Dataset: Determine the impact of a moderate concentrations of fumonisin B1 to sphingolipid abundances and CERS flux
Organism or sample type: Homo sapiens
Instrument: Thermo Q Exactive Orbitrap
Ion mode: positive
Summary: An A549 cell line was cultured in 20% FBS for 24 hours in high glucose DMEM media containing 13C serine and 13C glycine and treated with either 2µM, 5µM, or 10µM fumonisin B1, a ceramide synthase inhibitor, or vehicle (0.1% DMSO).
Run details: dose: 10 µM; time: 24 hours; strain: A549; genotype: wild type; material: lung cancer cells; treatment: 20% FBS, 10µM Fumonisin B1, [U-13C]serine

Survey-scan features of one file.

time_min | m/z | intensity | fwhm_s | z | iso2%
4.50 | 332.207 | 3.3e5 | 39 | 1 | -
4.50 | 434.275 | 3.1e5 | 59 | - | -
4.50 | 325.201 | 2.9e5 | 41 | - | -
4.50 | 269.175 | 2.0e5 | 55 | - | -
4.50 | 448.255 | 6.1e5 | 23 | 1 | -
4.50 | 404.228 | 1.8e5 | 59 | - | -
4.51 | 364.233 | 2.2e5 | 57 | - | -
4.51 | 285.170 | 1.8e5 | 42 | - | -
4.52 | 422.239 | 2.1e5 | 21 | - | -
4.52 | 345.191 | 1.5e5 | 20 | - | -
4.53 | 295.191 | 3.8e5 | 8 | 1 | -
4.55 | 436.255 | 8.5e5 | 21 | 1 | -
4.55 | 379.216 | 3.3e5 | 9 | - | -
4.58 | 267.159 | 1.8e5 | 71 | - | -
4.59 | 441.210 | 2.5e5 | 17 | 1 | -
4.59 | 344.243 | 2.5e5 | 15 | - | -
4.59 | 448.291 | 1.7e5 | 48 | 1 | -
4.61 | 418.244 | 5.6e5 | 22 | - | -
4.61 | 367.173 | 5.2e5 | 15 | 1 | -
4.61 | 416.265 | 4.4e5 | 16 | 1 | -
4.61 | 287.185 | 2.0e5 | 12 | - | -
4.61 | 383.147 | 1.9e5 | 16 | - | -
4.61 | 339.217 | 1.6e5 | 17 | - | -
4.62 | 446.275 | 1.9e5 | 66 | - | -
4.62 | 488.286 | 1.6e5 | 58 | 1 | -
4.65 | 615.405 | 1.0e6 | 5 | 1 | 6
4.65 | 237.185 | 2.4e5 | 13 | 1 | -
4.66 | 255.196 | 4.2e5 | 8 | 1 | -
4.66 | 410.239 | 1.8e5 | 17 | - | -
4.69 | 271.154 | 1.6e5 | 11 | - | -
4.71 | 257.175 | 2.3e5 | 10 | - | -
4.72 | 390.249 | 3.7e5 | 32 | - | -
4.72 | 490.302 | 3.1e5 | 24 | - | -
4.72 | 378.249 | 3.1e5 | 25 | 1 | -
4.72 | 304.212 | 3.0e5 | 20 | - | -
4.72 | 472.291 | 1.6e5 | 47 | - | -
4.75 | 341.233 | 4.1e5 | 7 | 1 | -
4.75 | 358.259 | 2.1e5 | 8 | 1 | -
4.76 | 452.250 | 1.2e6 | 9 | 1 | -
4.76 | 430.244 | 1.9e5 | 27 | - | -
4.77 | 336.202 | 1.1e6 | 9 | 1 | -
4.77 | 341.157 | 3.3e5 | 10 | - | -
4.77 | 369.228 | 1.9e5 | 73 | 1 | -
4.77 | 457.205 | 1.7e5 | 8 | 1 | -
4.77 | 329.175 | 7.1e5 | 6 | 1 | -
4.77 | 315.159 | 2.1e5 | 5 | 1 | -
4.80 | 450.270 | 4.5e5 | 24 | 1 | -
4.81 | 304.176 | 1.9e5 | 9 | - | -
4.82 | 329.196 | 2.2e5 | 14 | 1 | -
4.84 | 334.223 | 2.4e5 | 10 | - | -
4.84 | 432.260 | 6.0e5 | 17 | 1 | -
4.88 | 376.260 | 1.1e6 | 5 | - | -
4.88 | 398.242 | 2.5e5 | 5 | - | -
4.88 | 313.199 | 2.4e5 | 17 | - | -
4.88 | 474.307 | 1.6e5 | 81 | - | -
4.90 | 299.258 | 1.7e5 | 7 | - | -
4.91 | 279.193 | 4.0e5 | 5 | 1 | -
4.91 | 257.211 | 2.8e5 | 7 | 1 | -
4.91 | 377.263 | 2.0e5 | 5 | - | -
4.91 | 357.225 | 5.9e5 | 19 | 1 | -
4.91 | 308.243 | 4.7e5 | 19 | - | -
4.91 | 460.291 | 3.2e5 | 26 | 1 | -
4.91 | 365.230 | 1.6e5 | 8 | - | -
4.93 | 343.248 | 1.9e5 | 8 | - | -
4.94 | 534.328 | 2.0e5 | 24 | 1 | -
4.94 | 388.270 | 1.6e5 | 55 | - | -
4.94 | 464.286 | 1.5e5 | 64 | - | -
4.95 | 383.168 | 1.1e6 | 5 | 1 | -
4.95 | 516.209 | 8.6e5 | 9 | 1 | 8
4.95 | 399.142 | 4.1e5 | 5 | 1 | -
4.95 | 360.238 | 3.7e5 | 38 | - | -
4.96 | 291.217 | 2.4e5 | 18 | - | -
4.97 | 493.335 | 7.0e5 | 10 | 2 | -
4.97 | 320.207 | 4.1e5 | 7 | - | -
4.97 | 515.349 | 3.4e5 | 8 | 2 | -
4.97 | 353.273 | 2.8e5 | 17 | - | -
4.97 | 335.243 | 2.6e5 | 17 | - | -
4.97 | 428.299 | 3.1e5 | 12 | - | -
4.97 | 306.290 | 2.0e5 | 6 | - | -
4.99 | 449.309 | 1.7e6 | 12 | 2 | -
4.99 | 352.270 | 1.6e6 | 18 | - | -
4.99 | 471.322 | 1.2e6 | 11 | 2 | -
4.99 | 429.774 | 1.9e5 | 12 | - | -
5.00 | 374.756 | 2.4e5 | 9 | - | -
5.00 | 451.787 | 1.7e5 | 12 | 2 | -
5.01 | 361.257 | 5.7e5 | 12 | 2 | -
5.01 | 385.747 | 2.6e5 | 12 | - | -
5.01 | 461.251 | 2.2e5 | 16 | - | -
5.01 | 379.269 | 1.8e5 | 15 | - | -
5.02 | 529.378 | 1.7e6 | 13 | - | -
5.02 | 485.352 | 1.6e6 | 14 | - | -
5.02 | 441.326 | 1.2e6 | 14 | - | -
5.02 | 401.251 | 8.5e5 | 17 | 1 | -
5.02 | 748.506 | 7.1e5 | 11 | 1 | -
5.02 | 621.382 | 4.6e5 | 12 | 1 | -
5.02 | 434.239 | 3.3e5 | 13 | 1 | -
5.02 | 665.409 | 3.1e5 | 11 | - | -
5.02 | 407.761 | 2.7e5 | 12 | - | -
5.02 | 706.486 | 2.1e5 | 10 | - | -
5.02 | 345.191 | 1.7e5 | 9 | - | -
5.02 | 578.360 | 1.7e5 | 12 | 1 | -
5.02 | 555.312 | 1.6e5 | 15 | - | -
5.03 | 446.282 | 1.7e5 | 14 | - | -
5.04 | 489.304 | 8.8e5 | 14 | 1 | -
5.04 | 533.330 | 7.2e5 | 14 | 1 | -
5.04 | 549.304 | 3.2e5 | 12 | 1 | -
5.04 | 505.278 | 3.2e5 | 14 | 1 | -
5.04 | 271.190 | 2.2e5 | 8 | - | -
5.04 | 486.354 | 2.2e5 | 14 | - | -
5.04 | 311.222 | 1.9e5 | 28 | - | -
5.04 | 599.338 | 1.7e5 | 14 | 1 | -
5.05 | 445.278 | 9.7e5 | 16 | - | -
5.05 | 577.356 | 6.0e5 | 12 | - | -
5.05 | 363.734 | 2.6e5 | 11 | - | -
5.05 | 593.330 | 2.5e5 | 13 | - | -
5.05 | 637.356 | 1.8e5 | 13 | 1 | -
5.05 | 508.312 | 1.7e5 | 19 | - | -
5.06 | 530.381 | 2.8e5 | 12 | - | -
5.07 | 325.237 | 3.0e5 | 8 | 1 | -
5.07 | 386.254 | 1.9e5 | 35 | 1 | -
5.11 | 296.222 | 1.7e5 | 5 | - | -
5.11 | 318.228 | 1.5e5 | 28 | - | -
5.13 | 224.063 | 2.8e5 | 32 | - | -
5.13 | 362.254 | 1.5e5 | 59 | - | -
5.14 | 269.175 | 2.7e5 | 6 | - | -
5.15 | 263.056 | 5.3e5 | 34 | - | -
5.15 | 239.107 | 2.7e5 | 6 | - | -
5.16 | 283.121 | 1.9e5 | 29 | - | -
5.17 | 550.323 | 2.6e5 | 26 | - | -
5.17 | 327.008 | 1.7e5 | 8 | - | -
5.17 | 329.005 | 1.7e5 | 8 | - | -
5.18 | 478.330 | 2.3e5 | 9 | 2 | -
5.18 | 416.301 | 1.7e5 | 14 | - | -
5.19 | 313.238 | 9.7e5 | 7 | 1 | -
5.19 | 412.291 | 8.7e5 | 11 | 2 | -
5.19 | 402.249 | 5.0e5 | 21 | - | -
5.19 | 456.317 | 4.5e5 | 9 | 2 | -
5.19 | 322.259 | 3.9e5 | 12 | 1 | -
5.19 | 330.264 | 3.9e5 | 7 | 1 | -
5.19 | 404.265 | 3.1e5 | 25 | 1 | -
5.19 | 335.219 | 2.2e5 | 6 | 1 | -
5.19 | 227.201 | 1.8e5 | 10 | - | -
5.19 | 327.215 | 1.7e5 | 11 | - | -
5.20 | 349.259 | 1.8e5 | 11 | 1 | -
5.20 | 305.232 | 1.5e5 | 11 | - | -
5.21 | 390.278 | 8.4e5 | 10 | 2 | -
5.21 | 434.304 | 6.8e5 | 11 | 2 | -
5.22 | 350.218 | 2.1e5 | 12 | - | -
5.24 | 366.285 | 1.3e6 | 11 | 1 | -
5.24 | 674.469 | 1.2e6 | 10 | 1 | 7
5.24 | 718.496 | 7.3e5 | 10 | 1 | 9
5.24 | 476.286 | 7.0e5 | 19 | 1 | -
5.24 | 631.447 | 5.6e5 | 9 | 1 | -
5.24 | 359.164 | 4.6e5 | 5 | 1 | -
5.24 | 315.217 | 2.0e5 | 10 | 1 | -
5.24 | 591.372 | 1.9e5 | 10 | - | -
5.25 | 415.267 | 4.8e5 | 10 | 1 | -
5.25 | 406.244 | 3.4e5 | 27 | 1 | -
5.25 | 547.346 | 2.9e5 | 10 | - | -
5.25 | 368.265 | 1.8e5 | 9 | - | -
5.26 | 630.443 | 1.6e6 | 10 | - | -
5.26 | 459.293 | 4.5e5 | 10 | 1 | -
5.26 | 371.241 | 4.1e5 | 10 | - | -
5.26 | 503.320 | 3.7e5 | 10 | - | -
5.26 | 327.253 | 3.4e5 | 7 | 1 | -
5.27 | 349.235 | 1.6e5 | 6 | - | -
5.31 | 335.164 | 1.9e5 | 6 | 1 | -
5.31 | 566.318 | 1.8e5 | 20 | - | -
5.31 | 341.269 | 1.7e5 | 13 | - | -
5.34 | 530.372 | 2.4e5 | 10 | 2 | -
5.35 | 295.227 | 3.1e5 | 10 | 1 | -
5.36 | 508.359 | 4.6e5 | 9 | 2 | -
5.37 | 486.848 | 3.4e5 | 8 | 2 | -
5.39 | 464.333 | 8.5e5 | 7 | 2 | -
5.39 | 486.346 | 8.0e5 | 8 | 1 | -
5.39 | 418.280 | 2.4e5 | 23 | - | -
5.43 | 442.320 | 7.9e5 | 9 | 2 | -
5.43 | 285.243 | 2.5e5 | 23 | 1 | -
5.43 | 269.211 | 1.6e5 | 48 | - | -
5.44 | 420.307 | 5.7e5 | 10 | 2 | -
5.44 | 332.243 | 2.2e5 | 25 | - | -
5.45 | 337.178 | 2.5e5 | 5 | 1 | -
5.45 | 277.180 | 3.6e5 | 6 | 1 | -
5.45 | 283.191 | 1.9e5 | 6 | - | -
5.45 | 294.207 | 1.5e5 | 5 | - | -
5.46 | 221.117 | 2.3e5 | 5 | - | -
5.47 | 398.293 | 4.0e5 | 10 | 2 | -
5.48 | 492.281 | 7.2e5 | 19 | 1 | -
5.51 | 734.527 | 1.0e6 | 10 | 1 | 8
5.51 | 359.164 | 6.8e5 | 5 | 1 | -
5.51 | 383.279 | 3.4e5 | 7 | 1 | -
5.51 | 341.154 | 3.0e5 | 5 | 1 | -
5.51 | 400.306 | 2.9e5 | 7 | 1 | -
5.51 | 381.146 | 2.5e5 | 5 | 1 | -
5.51 | 376.280 | 2.5e5 | 12 | 2 | -
5.52 | 690.501 | 1.5e6 | 10 | 1 | 7
5.52 | 271.227 | 4.0e5 | 25 | 1 | -
5.52 | 313.180 | 1.6e5 | 19 | - | -
5.53 | 329.232 | 1.6e5 | 10 | 1 | -
5.54 | 297.243 | 1.1e6 | 6 | 1 | -
5.54 | 325.201 | 6.8e5 | 5 | 1 | -
5.54 | 279.232 | 2.5e5 | 7 | 1 | -
5.54 | 330.207 | 1.5e5 | 16 | - | -
5.57 | 277.216 | 1.9e5 | 17 | 1 | -
5.58 | 493.354 | 3.4e5 | 7 | 2 | -
5.58 | 524.164 | 1.9e5 | 12 | 1 | -
5.59 | 299.222 | 3.1e5 | 8 | 1 | 11
5.63 | 471.341 | 5.6e5 | 8 | 2 | -
5.63 | 449.829 | 2.9e5 | 8 | 2 | -
5.63 | 388.306 | 1.5e5 | 18 | - | -
5.66 | 515.399 | 7.3e5 | 11 | - | -
5.66 | 449.328 | 6.4e5 | 8 | 1 | -
5.66 | 230.248 | 3.8e5 | 6 | 1 | -
5.66 | 431.298 | 2.0e5 | 11 | - | -
5.66 | 385.295 | 1.8e5 | 9 | 1 | -
5.66 | 236.222 | 1.7e5 | 23 | - | -
5.67 | 427.314 | 5.6e5 | 7 | 2 | -
5.67 | 241.178 | 3.6e5 | 16 | 1 | -
5.68 | 405.301 | 3.6e5 | 9 | 2 | -
5.69 | 594.161 | 2.0e5 | 6 | 1 | -
5.70 | 223.112 | 2.6e5 | 5 | 1 | -
5.70 | 310.202 | 2.2e5 | 6 | 1 | -
5.71 | 365.278 | 7.8e5 | 6 | 1 | -
5.71 | 376.233 | 4.2e5 | 12 | 1 | -
5.72 | 240.232 | 2.6e5 | 6 | 1 | -
5.72 | 378.249 | 1.9e5 | 12 | - | -
5.73 | 309.206 | 9.0e5 | 5 | 1 | -
5.73 | 748.543 | 7.0e5 | 9 | - | -
5.73 | 281.248 | 3.5e5 | 8 | - | -
5.73 | 383.288 | 2.2e5 | 9 | 2 | -
5.73 | 249.183 | 4.8e5 | 8 | 1 | -
5.73 | 341.305 | 1.8e5 | 5 | - | -
5.74 | 321.240 | 5.4e5 | 6 | 1 | -
5.74 | 263.237 | 1.7e5 | 6 | - | -
5.75 | 704.516 | 1.2e6 | 8 | 1 | 7
5.75 | 299.258 | 4.4e5 | 6 | 1 | -
5.75 | 387.272 | 3.3e5 | 11 | 1 | -
5.75 | 365.290 | 2.6e5 | 12 | - | -
5.76 | 294.207 | 4.3e5 | 4 | 1 | -
5.76 | 253.216 | 2.2e5 | 14 | - | -
5.77 | 293.209 | 2.2e5 | 29 | - | -
5.78 | 288.253 | 2.7e5 | 9 | 1 | -
5.78 | 311.127 | 2.6e5 | 5 | - | -
5.78 | 255.232 | 2.1e5 | 30 | - | -
5.78 | 322.201 | 1.9e5 | 8 | 1 | -
5.78 | 289.144 | 1.5e5 | 5 | - | -
5.79 | 660.490 | 1.7e6 | 7 | 1 | 7
5.82 | 338.290 | 1.6e6 | 16 | 1 | -
5.82 | 332.120 | 1.4e6 | 7 | 1 | 13
5.82 | 337.075 | 1.3e6 | 6 | 1 | 12
5.82 | 321.264 | 9.2e5 | 12 | 1 | -
5.82 | 315.093 | 9.1e5 | 6 | 1 | 13
5.82 | 224.063 | 5.4e5 | 7 | - | -
5.82 | 298.082 | 4.9e5 | 7 | 1 | 9
5.82 | 299.062 | 3.9e5 | 6 | - | -
5.82 | 343.246 | 3.7e5 | 11 | - | -
5.82 | 333.119 | 2.8e5 | 6 | - | -
5.82 | 353.049 | 2.3e5 | 7 | - | -
5.82 | 338.075 | 2.0e5 | 6 | - | -
5.82 | 316.093 | 1.5e5 | 6 | - | -
5.82 | 341.109 | 1.5e5 | 7 | - | -
5.82 | 353.269 | 1.5e5 | 29 | 1 | -
5.83 | 285.290 | 1.5e6 | 8 | - | -
5.83 | 271.169 | 7.1e5 | 13 | 1 | -
5.83 | 277.238 | 5.5e5 | 16 | 1 | -
5.83 | 283.121 | 3.5e5 | 6 | - | -
5.83 | 225.043 | 2.3e5 | 6 | - | -
5.83 | 367.285 | 2.1e5 | 12 | 1 | -
5.84 | 348.238 | 1.6e5 | 6 | - | -
5.86 | 286.293 | 2.7e5 | 8 | - | -
5.86 | 339.217 | 4.9e5 | 5 | 1 | -
5.86 | 294.264 | 4.3e5 | 20 | - | -
5.87 | 321.150 | 8.5e5 | 6 | 1 | 5
5.87 | 343.132 | 4.1e5 | 7 | 1 | -
5.88 | 304.300 | 1.3e6 | 7 | 1 | -
5.88 | 279.196 | 2.6e5 | 5 | 1 | -
5.89 | 313.238 | 2.6e5 | 10 | - | -
5.89 | 285.185 | 1.9e5 | 37 | - | -
5.89 | 299.219 | 1.7e5 | 15 | - | -
5.92 | 301.285 | 1.9e6 | 5 | 1 | -
5.94 | 253.144 | 4.5e5 | 5 | 1 | -
5.94 | 305.175 | 2.6e5 | 8 | 1 | -
5.94 | 290.269 | 2.0e5 | 5 | 1 | -
5.94 | 309.279 | 1.7e5 | 6 | 1 | -
5.94 | 358.295 | 1.5e5 | 9 | 1 | -
5.95 | 331.188 | 7.4e5 | 5 | 1 | -
5.95 | 291.196 | 7.0e5 | 5 | 1 | -
5.95 | 221.117 | 5.1e5 | 5 | 1 | -
5.95 | 267.232 | 2.0e5 | 7 | 1 | -
5.96 | 277.180 | 5.9e5 | 5 | 1 | -
5.96 | 299.162 | 4.7e5 | 4 | 1 | -
5.96 | 313.274 | 3.2e5 | 27 | 1 | -
5.97 | 377.266 | 1.9e5 | 9 | 1 | -
5.98 | 355.285 | 7.4e5 | 9 | 1 | -
5.98 | 372.311 | 5.0e5 | 8 | 1 | -
5.99 | 328.216 | 1.7e5 | 4 | - | -
5.99 | 445.314 | 1.7e5 | 10 | - | -
6.00 | 329.154 | 1.2e6 | 5 | 1 | 3
6.00 | 369.300 | 3.9e5 | 7 | 1 | -
6.04 | 401.288 | 4.5e5 | 9 | - | -
6.04 | 379.306 | 3.3e5 | 8 | 1 | -
6.04 | 323.222 | 1.8e5 | 5 | 1 | -
6.06 | 383.315 | 1.6e5 | 8 | 1 | -
6.07 | 321.240 | 2.1e5 | 25 | - | -
6.08 | 269.248 | 1.1e6 | 6 | 1 | -
6.09 | 336.311 | 2.0e5 | 6 | 1 | -
6.10 | 335.279 | 8.4e5 | 9 | 1 | -
6.10 | 288.254 | 5.5e5 | 7 | 1 | -
6.10 | 460.294 | 3.1e5 | 5 | 1 | -
6.10 | 416.268 | 2.8e5 | 4 | 1 | -
6.10 | 504.321 | 1.9e5 | 5 | - | -
6.11 | 352.306 | 1.8e6 | 10 | 1 | -
6.11 | 357.262 | 3.9e5 | 8 | 1 | -
6.11 | 327.175 | 3.1e5 | 5 | 1 | -
6.11 | 310.235 | 1.7e5 | 5 | - | -
6.11 | 630.479 | 1.5e5 | 10 | - | -
6.12 | 283.263 | 2.2e5 | 14 | 1 | -
6.13 | 407.197 | 3.1e5 | 5 | 1 | -
6.13 | 586.453 | 2.1e5 | 9 | 1 | -
6.14 | 345.185 | 2.2e5 | 5 | 1 | -
6.17 | 308.280 | 8.4e5 | 10 | 1 | -
6.17 | 291.253 | 7.6e5 | 10 | 1 | -
6.17 | 299.258 | 5.1e5 | 25 | - | -
6.18 | 357.147 | 5.4e5 | 9 | 1 | -
6.18 | 271.227 | 2.3e5 | 6 | 1 | -
6.18 | 542.427 | 2.2e5 | 10 | 1 | -
6.19 | 335.165 | 1.6e6 | 7 | 1 | 5
6.20 | 327.253 | 1.6e5 | 10 | 1 | -
6.23 | 249.185 | 3.5e5 | 10 | 1 | -
6.23 | 272.258 | 2.5e5 | 6 | 1 | -
6.24 | 247.227 | 3.2e5 | 9 | 1 | -
6.24 | 442.353 | 2.0e5 | 10 | 1 | -
6.25 | 230.248 | 9.4e5 | 6 | 1 | -
6.25 | 498.401 | 2.6e5 | 10 | 1 | -
6.26 | 325.159 | 4.5e5 | 6 | 1 | -
6.26 | 421.233 | 3.0e5 | 6 | - | -
6.26 | 337.274 | 2.6e5 | 14 | - | -
6.26 | 440.268 | 2.1e5 | 5 | 1 | -
6.26 | 236.113 | 1.9e5 | 130 | - | -
6.26 | 355.225 | 1.5e5 | 5 | 1 | -
6.27 | 305.211 | 1.7e5 | 5 | 1 | -
6.28 | 564.320 | 6.9e5 | 5 | 1 | -
6.28 | 546.309 | 4.8e5 | 5 | 1 | -
6.28 | 289.154 | 3.9e5 | 6 | - | -
6.28 | 313.144 | 2.7e5 | 5 | 1 | -
6.28 | 251.143 | 2.5e5 | 9 | - | -
6.28 | 586.302 | 2.5e5 | 5 | 1 | -
6.28 | 298.347 | 1.5e5 | 7 | - | -
6.30 | 511.281 | 2.9e5 | 5 | 1 | -
6.30 | 361.222 | 2.5e5 | 6 | 1 | -
6.31 | 390.170 | 8.1e5 | 5 | 1 | -
6.31 | 412.152 | 2.0e5 | 5 | 1 | -
6.32 | 407.197 | 4.5e5 | 5 | 1 | -
6.33 | 454.374 | 2.6e5 | 10 | - | -
6.33 | 532.385 | 1.9e5 | 6 | 1 | -
6.34 | 301.141 | 5.0e5 | 9 | 1 | -
6.34 | 343.133 | 3.0e5 | 5 | 1 | -
6.34 | 374.290 | 2.8e5 | 6 | - | -
6.34 | 410.348 | 2.5e5 | 10 | 1 | 16
6.34 | 397.238 | 2.0e5 | 7 | 1 | -
6.35 | 273.185 | 2.1e5 | 7 | 1 | -
6.38 | 356.316 | 3.5e5 | 6 | 1 | -
6.38 | 321.279 | 1.5e5 | 9 | 1 | -
6.39 | 339.290 | 1.0e6 | 6 | 1 | 2
6.39 | 313.159 | 7.0e5 | 7 | 1 | -
6.39 | 488.359 | 2.1e5 | 6 | 1 | -
6.40 | 476.304 | 1.4e6 | 5 | 1 | 3
6.40 | 498.286 | 3.9e5 | 5 | 1 | -
6.40 | 304.290 | 1.6e5 | 5 | 1 | -
6.41 | 458.293 | 5.0e5 | 5 | 1 | -
6.41 | 335.279 | 2.3e5 | 5 | 1 | -
6.42 | 353.151 | 9.1e5 | 7 | 1 | -
6.42 | 348.196 | 1.5e5 | 7 | 1 | -
6.43 | 369.126 | 1.7e5 | 6 | 1 | -
6.44 | 295.148 | 6.4e5 | 7 | 1 | -
6.44 | 393.309 | 5.2e5 | 4 | 1 | -
6.45 | 299.201 | 3.3e5 | 6 | 1 | -
6.45 | 630.479 | 1.9e5 | 5 | 1 | -
6.45 | 366.322 | 1.8e5 | 12 | - | -
6.46 | 223.064 | 8.3e5 | 6 | 1 | 11
6.46 | 406.139 | 5.4e5 | 5 | 1 | 16
6.46 | 411.094 | 4.8e5 | 5 | 1 | 16
6.46 | 444.332 | 2.9e5 | 5 | 1 | -
6.46 | 341.269 | 2.7e5 | 9 | 1 | -
6.46 | 268.264 | 2.2e5 | 5 | 1 | -
6.47 | 297.083 | 1.7e6 | 5 | 1 | 12
6.47 | 371.102 | 6.4e5 | 5 | - | -
6.47 | 298.082 | 3.2e5 | 5 | - | -
6.47 | 299.062 | 2.2e5 | 5 | - | -
6.49 | 261.185 | 5.3e5 | 6 | 1 | -
6.49 | 308.280 | 4.6e5 | 6 | 1 | -
6.49 | 291.253 | 4.0e5 | 5 | 1 | 9
6.49 | 586.453 | 2.7e5 | 5 | 1 | -
6.52 | 345.185 | 1.8e6 | 5 | 1 | 3
6.52 | 349.181 | 1.5e6 | 8 | 1 | 4
6.53 | 341.305 | 7.3e5 | 6 | 1 | -
6.53 | 323.295 | 5.2e5 | 5 | 1 | -
6.53 | 346.221 | 3.3e5 | 7 | 1 | -
6.53 | 400.306 | 3.1e5 | 5 | 1 | -
6.53 | 401.269 | 2.7e5 | 7 | - | -
